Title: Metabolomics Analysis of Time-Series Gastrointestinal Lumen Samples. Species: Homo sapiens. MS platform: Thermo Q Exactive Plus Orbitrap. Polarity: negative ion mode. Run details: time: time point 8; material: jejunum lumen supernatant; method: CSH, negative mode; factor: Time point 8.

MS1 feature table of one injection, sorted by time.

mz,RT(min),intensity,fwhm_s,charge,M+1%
469.2644,10.21,4.0e5,46,1,22
159.9742,10.21,3.7e5,78,-,-
445.3526,10.21,2.6e5,3,-,-
352.9768,10.21,1.8e5,2,-,-
494.9196,10.21,1.7e5,7,-,-
159.1012,10.21,1.6e5,2,-,-
300.1254,10.21,1.5e5,3,-,-
334.9495,10.21,1.5e5,3,-,-
347.0102,10.21,1.5e5,3,-,-
365.2659,10.21,1.4e5,4,-,-
805.6211,10.21,1.4e5,5,1,40
173.1169,10.21,1.3e5,4,-,-
449.3112,10.22,9.2e5,10,1,32
819.6377,10.22,5.8e5,6,1,53
507.3732,10.22,5.1e5,9,-,-
298.1291,10.22,5.0e5,8,-,-
316.1032,10.22,3.9e5,10,-,-
619.4602,10.22,3.5e5,6,1,50
577.4133,10.22,3.4e5,6,1,44
891.6763,10.22,2.9e5,5,1,77
777.5906,10.22,2.6e5,2,1,31
933.7249,10.22,2.4e5,3,1,56
359.1523,10.22,2.2e5,5,-,-
201.0243,10.22,2.2e5,12,-,-
915.7201,10.22,2.1e5,2,-,-
439.2823,10.22,2.1e5,11,-,-
272.0953,10.22,1.9e5,6,-,-
705.5515,10.22,1.9e5,3,-,-
412.9167,10.22,1.6e5,5,-,-
440.9478,10.22,1.5e5,5,-,-
417.3209,10.22,1.4e5,7,-,-
291.0431,10.22,4.2e5,16,-,-
311.1678,10.22,3.7e5,23,-,-
420.3218,10.22,3.2e5,6,-,-
137.0260,10.22,2.7e5,5,-,-
176.9823,10.22,2.3e5,5,-,-
212.0518,10.22,2.3e5,6,-,-
394.2870,10.22,2.1e5,4,-,-
533.4051,10.22,2.0e5,3,-,-
297.1522,10.22,2.0e5,6,-,-
394.2620,10.22,1.9e5,3,-,-
116.9270,10.22,1.8e5,14,-,-
341.1265,10.22,1.7e5,3,-,-
384.9704,10.22,1.6e5,5,-,-
220.0191,10.22,1.5e5,9,-,-
255.1529,10.22,1.5e5,3,-,-
403.3055,10.22,1.4e5,6,-,-
389.2895,10.22,1.3e5,5,-,-
154.9459,10.23,1.3e6,67,-,-
405.3028,10.23,2.3e5,5,-,-
286.1107,10.24,2.6e5,9,-,-
278.9380,10.24,1.4e5,7,-,-
337.2352,10.25,1.8e5,9,-,-
212.0138,10.25,9.5e5,5,-,-
227.2008,10.25,1.6e5,6,-,-
121.0279,10.26,2.0e5,4,-,-
224.0222,10.26,1.7e5,4,-,-
262.9265,10.26,1.7e5,4,-,-
139.0055,10.27,5.5e5,4,-,-
115.9192,10.27,1.7e5,3,-,-
483.3261,10.27,1.7e5,6,-,-
141.0471,10.27,2.6e5,4,-,-
246.9802,10.27,1.3e5,24,-,-
232.9645,10.28,1.5e5,7,-,-
396.9296,10.29,2.1e5,12,-,-
160.9724,10.30,1.3e5,2,-,-
210.9306,10.30,1.2e5,9,-,-
141.0458,10.30,2.9e5,3,-,-
234.9199,10.30,1.7e5,5,-,-
215.0812,10.30,1.5e5,3,-,-
138.0182,10.30,1.4e5,11,-,-
211.2261,10.31,2.6e5,4,-,-
248.9961,10.31,1.8e5,10,-,-
363.2562,10.31,1.3e5,3,-,-
213.1333,10.32,1.6e5,3,-,-
135.0343,10.33,2.3e5,4,-,-
463.0108,10.34,2.7e5,3,-,-
213.0206,10.34,1.7e5,20,-,-
139.0055,10.35,4.3e5,4,-,-
213.1358,10.35,1.6e5,7,-,-
286.9111,10.35,1.3e5,16,-,-
226.0534,10.37,1.4e5,2,-,-
217.0380,10.37,1.3e5,8,-,-
482.9848,10.38,1.8e5,7,-,-
212.1270,10.38,8.1e5,3,-,-
404.8960,10.38,1.3e5,7,-,-
306.9550,10.39,1.6e5,2,-,-
418.9661,10.39,1.4e5,5,-,-
118.9680,10.40,1.7e5,6,-,-
300.0087,10.40,1.2e5,8,-,-
224.0222,10.40,2.0e5,3,-,-
141.0474,10.41,2.4e5,5,-,-
137.0260,10.41,1.8e5,3,-,-
139.0055,10.43,5.5e5,3,-,-
427.0173,10.43,1.7e5,11,-,-
374.0126,10.43,1.5e5,2,-,-
212.0960,10.43,2.8e5,5,-,-
240.9445,10.43,2.1e5,3,-,-
362.9808,10.43,2.1e5,4,-,-
212.1036,10.43,2.1e5,2,-,-
497.0007,10.43,1.3e5,5,-,-
215.0812,10.44,1.2e5,2,-,-
146.0232,10.45,1.4e5,4,-,-
137.0259,10.46,1.9e5,3,-,-
255.1529,10.46,1.4e5,6,-,-
359.9976,10.47,1.3e5,2,-,-
263.0118,10.48,2.1e5,3,-,-
486.8989,10.48,1.3e5,3,-,-
619.4601,10.48,3.5e5,9,-,-
413.0019,10.48,2.9e5,12,-,-
220.0190,10.48,1.5e5,3,-,-
266.9625,10.48,1.5e5,5,-,-
849.6301,10.48,1.4e5,2,-,-
212.0926,10.49,4.6e5,46,-,-
215.0034,10.49,4.0e5,107,-,-
325.1833,10.49,3.4e5,4,-,-
316.9835,10.49,2.4e5,13,-,-
398.9856,10.49,2.3e5,6,-,-
196.0238,10.49,1.5e5,5,-,-
135.0344,10.50,2.9e5,17,-,-
232.9782,10.50,1.9e5,3,-,-
409.2436,10.50,1.8e5,4,-,-
370.2430,10.50,1.7e5,3,-,-
409.2901,10.50,1.2e5,3,-,-
115.9191,10.51,2.1e5,3,-,-
300.1253,10.51,1.9e5,10,-,-
136.9896,10.51,1.8e5,5,-,-
137.0259,10.51,2.5e5,3,-,-
332.2696,10.51,2.0e5,3,-,-
199.1693,10.51,1.7e5,12,-,-
322.9475,10.51,1.6e5,5,-,-
391.1432,10.51,1.5e5,7,-,-
672.4148,10.51,1.3e5,3,-,-
892.6789,10.52,2.3e5,4,-,-
934.7265,10.52,1.7e5,4,-,-
418.9120,10.52,1.5e5,5,-,-
202.9862,10.53,1.0e6,237,-,-
262.0201,10.53,3.2e5,9,-,-
365.2661,10.53,1.9e5,6,-,-
316.1031,10.54,4.9e5,9,-,-
157.0855,10.54,2.0e5,4,-,-
155.9455,10.54,1.9e5,4,-,-
391.4286,10.54,1.6e5,7,-,-
186.1124,10.54,2.7e5,9,-,-
218.9624,10.54,2.0e5,6,-,-
240.1050,10.54,1.8e5,3,-,-
391.3171,10.54,1.8e5,8,-,-
389.2896,10.54,1.6e5,5,-,-
299.0052,10.55,1.1e6,205,1,13
393.2839,10.55,1.0e6,13,-,-
293.1750,10.55,8.6e5,11,1,26
393.2944,10.55,7.8e5,10,-,-
577.4130,10.55,4.6e5,9,-,-
379.2672,10.55,4.5e5,12,-,-
819.6380,10.55,4.4e5,11,-,-
256.2353,10.55,4.4e5,11,-,-
891.6770,10.55,4.1e5,5,-,-
420.3217,10.55,3.1e5,11,-,-
226.0897,10.55,3.0e5,6,-,-
717.7479,10.55,3.0e5,5,1,60
450.3136,10.55,3.0e5,17,-,-
256.0821,10.55,2.7e5,8,-,-
777.5908,10.55,2.6e5,3,-,-
262.9754,10.55,2.5e5,9,-,-
159.1012,10.55,2.4e5,2,-,-
126.0909,10.55,2.3e5,6,-,-
405.3026,10.55,2.3e5,7,-,-
831.6567,10.55,2.2e5,3,-,-
337.2352,10.55,2.2e5,5,-,-
448.9955,10.55,2.1e5,8,-,-
705.5513,10.55,1.9e5,4,-,-
412.9657,10.55,1.7e5,2,-,-
893.6798,10.55,1.7e5,5,-,-
417.3210,10.55,1.6e5,9,-,-
225.1095,10.55,1.5e5,11,-,-
434.9796,10.55,1.3e5,7,-,-
286.1107,10.56,3.0e5,12,-,-
213.1341,10.56,1.8e5,18,-,-
352.2119,10.56,1.8e5,4,-,-
212.0960,10.57,2.9e5,13,-,-
118.0283,10.57,2.6e5,7,-,-
363.2560,10.57,2.1e5,5,-,-
235.9724,10.57,2.1e5,4,-,-
186.0382,10.57,1.5e5,8,-,-
234.9747,10.57,1.1e6,238,-,-
284.9895,10.57,4.6e5,191,-,-
394.2868,10.57,2.4e5,8,-,-
245.0672,10.57,2.1e5,3,-,-
356.2798,10.57,1.4e5,8,-,-
290.1752,10.57,1.3e5,9,-,-
917.7361,10.58,2.2e5,4,-,-
212.0484,10.58,2.0e5,12,-,-
192.9572,10.58,1.9e5,6,-,-
129.0906,10.58,1.8e5,4,-,-
578.4153,10.58,1.7e5,9,-,-
341.1266,10.58,1.6e5,5,-,-
383.1738,10.59,2.1e5,6,-,-
137.0260,10.59,3.2e5,4,-,-
188.9703,10.59,2.6e5,5,-,-
239.0948,10.59,2.0e5,2,-,-
620.4623,10.59,1.7e5,5,-,-
227.2007,10.59,1.7e5,8,-,-
171.1377,10.60,3.0e5,9,-,-
336.9632,10.60,3.0e5,5,-,-
212.0517,10.60,2.8e5,8,-,-
820.6408,10.60,2.7e5,6,-,-
269.0876,10.60,2.5e5,7,-,-
933.7239,10.60,2.1e5,12,-,-
213.0891,10.60,1.9e5,8,-,-
418.9660,10.61,2.0e5,3,-,-
272.0953,10.61,2.0e5,5,-,-
533.4051,10.61,1.7e5,4,-,-
173.1169,10.61,1.6e5,3,-,-
778.5934,10.61,1.5e5,10,-,-
183.0318,10.61,1.5e5,3,-,-
672.4141,10.61,1.4e5,5,-,-
172.0965,10.61,1.4e5,9,-,-
215.0808,10.61,1.3e5,5,-,-
893.6779,10.63,1.3e5,4,-,-
139.0055,10.63,5.8e5,18,-,-
311.1678,10.63,3.9e5,16,-,-
426.9809,10.63,3.1e5,23,-,-
325.1833,10.63,2.9e5,18,-,-
394.2619,10.63,2.2e5,2,-,-
208.9335,10.63,1.7e5,4,-,-
384.9703,10.63,1.7e5,4,-,-
445.2203,10.63,1.6e5,14,-,-
370.2431,10.63,1.6e5,5,-,-
116.9270,10.64,1.9e5,4,-,-
248.9961,10.64,1.7e5,11,-,-
196.0238,10.64,1.5e5,3,-,-
336.9088,10.64,1.5e5,2,-,-
274.1804,10.64,1.4e5,3,-,-
263.0118,10.65,2.0e5,3,-,-
427.0172,10.65,1.9e5,5,-,-
212.0137,10.66,8.1e5,6,-,-
140.9830,10.66,1.5e5,5,-,-
212.1022,10.66,1.5e5,4,-,-
482.3318,10.67,1.9e5,2,-,-
211.2230,10.67,1.7e5,3,-,-
212.9302,10.67,1.4e5,3,-,-
185.0458,10.67,1.3e5,11,-,-
156.9796,10.67,2.0e5,6,-,-
369.2396,10.68,6.3e5,17,-,-
345.0145,10.68,3.3e5,18,-,-
508.3485,10.68,1.3e5,5,-,-
135.0344,10.69,2.6e5,4,-,-
276.9420,10.70,2.7e5,17,-,-
362.9808,10.70,1.7e5,6,-,-
382.9141,10.70,1.3e5,8,-,-
508.9838,10.71,1.6e5,6,-,-
440.9476,10.72,1.9e5,2,3,42
430.9680,10.72,1.4e5,10,-,-
160.9724,10.73,1.3e5,3,-,-
280.9776,10.74,1.6e5,12,-,-
439.2821,10.74,1.8e5,4,-,-
440.9965,10.75,4.6e5,63,-,-
305.0585,10.75,4.4e5,19,-,-
426.9322,10.75,2.1e5,9,-,-
212.0439,10.75,1.9e5,4,-,-
404.9504,10.75,1.5e5,7,-,-
404.8961,10.75,1.4e5,6,-,-
297.1521,10.75,1.3e5,2,-,-
218.9625,10.75,1.3e5,3,-,-
832.6609,10.75,1.2e5,2,-,-
330.9990,10.76,3.8e5,77,-,-
891.6767,10.76,2.6e5,6,-,-
413.0019,10.76,2.5e5,17,-,-
358.9451,10.76,2.3e5,19,-,-
483.3265,10.76,1.8e5,2,-,-
537.0154,10.76,1.8e5,7,-,-
286.9110,10.76,1.5e5,2,-,-
278.9382,10.76,1.4e5,11,-,-
347.0103,10.76,1.4e5,8,-,-
391.1464,10.76,1.3e5,2,-,-
176.9823,10.76,2.3e5,3,-,-
212.1000,10.76,2.0e5,7,-,-
332.9946,10.76,1.7e5,2,-,-
486.8989,10.76,1.6e5,7,-,-
522.9995,10.77,1.8e5,12,-,-
551.0308,10.78,1.3e5,7,-,-
181.0080,10.80,1.9e5,4,-,-
387.0615,10.80,1.8e5,7,-,-
213.1355,10.80,1.6e5,4,-,-
292.8907,10.80,1.5e5,3,-,-
138.0181,10.80,1.3e5,20,-,-
141.0516,10.80,3.6e5,4,-,-
348.9650,10.80,2.4e5,15,-,-
156.9424,10.80,1.4e5,2,-,-
306.9549,10.81,1.3e5,5,-,-
135.0344,10.82,2.8e5,7,-,-
127.0361,10.82,1.2e5,8,-,-
116.9709,10.82,4.1e5,17,-,-
388.0286,10.82,1.7e5,7,-,-
469.0275,10.83,3.9e5,21,-,-
213.0215,10.83,1.7e5,20,-,-
412.9166,10.83,1.7e5,3,-,-
468.9692,10.83,1.6e5,3,-,-
497.0008,10.83,1.5e5,3,-,-
226.0534,10.84,1.5e5,12,-,-
481.3292,10.85,4.0e5,15,-,-
141.0476,10.85,1.9e5,3,-,-
115.9191,10.85,1.7e5,3,-,-
297.1520,10.85,1.3e5,6,-,-
213.0148,10.85,1.3e5,14,-,-
159.9742,10.85,3.3e5,17,-,-
366.9925,10.86,3.2e5,17,-,-
316.9835,10.86,2.6e5,15,-,-
507.3729,10.86,6.6e5,10,-,-
891.6769,10.86,5.5e5,3,1,59
379.2673,10.86,4.4e5,4,-,-
619.4600,10.86,4.1e5,10,1,51
394.2866,10.86,3.8e5,6,-,-
819.6381,10.86,3.6e5,3,1,72
284.2668,10.86,3.5e5,11,-,-
933.7239,10.86,3.0e5,2,-,-
777.5902,10.86,2.7e5,2,1,30
135.0343,10.86,2.5e5,3,-,-
578.4148,10.86,2.4e5,2,-,-
831.6571,10.86,2.2e5,3,-,-
445.3524,10.86,2.1e5,2,-,-
379.2788,10.86,1.8e5,3,-,-
705.5514,10.86,1.8e5,4,-,-
672.4141,10.86,1.6e5,3,-,-
270.9742,10.86,1.6e5,4,-,-
220.9947,10.86,1.5e5,4,-,-
455.2489,10.86,1.5e5,3,-,-
533.4051,10.86,1.4e5,7,-,-
141.0517,10.87,3.7e5,8,-,-
141.0453,10.87,3.4e5,9,-,-
137.0259,10.87,2.9e5,9,-,-
159.1012,10.87,2.3e5,3,-,-
302.0876,10.87,2.2e5,3,-,-
294.1786,10.87,2.2e5,4,-,-
337.2350,10.87,1.9e5,3,-,-
227.2006,10.87,1.5e5,8,-,-
129.0542,10.87,1.4e5,2,-,-
359.1523,10.88,3.3e5,9,-,-
141.0088,10.88,2.7e5,14,-,-
211.2266,10.88,2.7e5,5,-,-
212.9263,10.88,2.4e5,7,-,-
403.3056,10.88,1.4e5,6,-,-
141.0217,10.89,2.9e5,29,-,-
186.0381,10.89,2.2e5,5,-,-
352.2118,10.89,1.7e5,3,-,-
300.1252,10.89,2.1e5,3,-,-
269.2476,10.89,1.4e5,6,-,-
383.1735,10.90,3.2e5,6,-,-
212.0994,10.90,2.4e5,5,-,-
240.1050,10.90,1.8e5,8,-,-
136.9896,10.91,1.7e5,9,-,-
944.7987,10.91,1.3e5,3,-,-
230.0480,10.91,1.0e6,9,-,-
155.0003,10.91,9.5e5,242,-,-
143.1062,10.91,8.9e5,6,1,6
316.1031,10.91,5.7e5,10,1,12
269.0875,10.91,4.5e5,6,-,-
286.1107,10.91,4.1e5,11,-,-
341.1264,10.91,2.5e5,3,-,-
235.9724,10.91,2.4e5,8,-,-
239.0947,10.91,2.3e5,8,-,-
157.0855,10.91,2.3e5,11,-,-
218.9624,10.91,1.9e5,4,-,-
363.2563,10.91,1.6e5,2,-,-
151.0385,10.91,1.5e5,3,-,-
391.1472,10.91,1.5e5,3,-,-
255.0717,10.91,1.4e5,6,-,-
672.4144,10.91,1.3e5,5,-,-
171.1377,10.92,2.8e5,11,-,-
262.9753,10.92,2.5e5,8,-,-
173.9561,10.92,2.3e5,16,-,-
126.0908,10.93,3.9e5,8,-,-
919.7515,10.93,3.5e5,5,1,66
465.3247,10.93,3.1e5,9,-,-
215.0086,10.93,1.8e5,3,-,-
258.0786,10.93,1.7e5,3,-,-
212.0382,10.93,1.6e5,2,-,-
391.4329,10.93,1.4e5,3,-,-
256.2353,10.94,4.2e5,12,-,-
226.0896,10.94,3.0e5,11,-,-
256.0820,10.94,3.0e5,8,-,-
186.1123,10.94,2.8e5,9,-,-
943.7950,10.94,2.3e5,3,-,-
209.0659,10.94,1.9e5,5,-,-
183.0318,10.94,1.8e5,2,-,-
929.7797,10.94,1.7e5,3,-,-
156.9961,10.94,1.5e5,5,-,-
225.1095,10.94,1.5e5,4,-,-
212.0482,10.95,2.8e5,3,-,-
417.3210,10.95,2.1e5,3,-,-
356.2796,10.95,1.7e5,8,-,-
415.3054,10.95,1.5e5,6,-,-
391.4273,10.96,1.5e5,8,-,-
140.9999,10.96,9.0e5,235,-,-
434.3372,10.96,7.1e5,11,-,-
577.4130,10.96,4.3e5,10,-,-
420.3218,10.96,3.0e5,7,-,-
934.7256,10.96,2.2e5,2,-,-
365.2661,10.96,2.0e5,3,-,-
352.9770,10.96,2.0e5,2,-,-
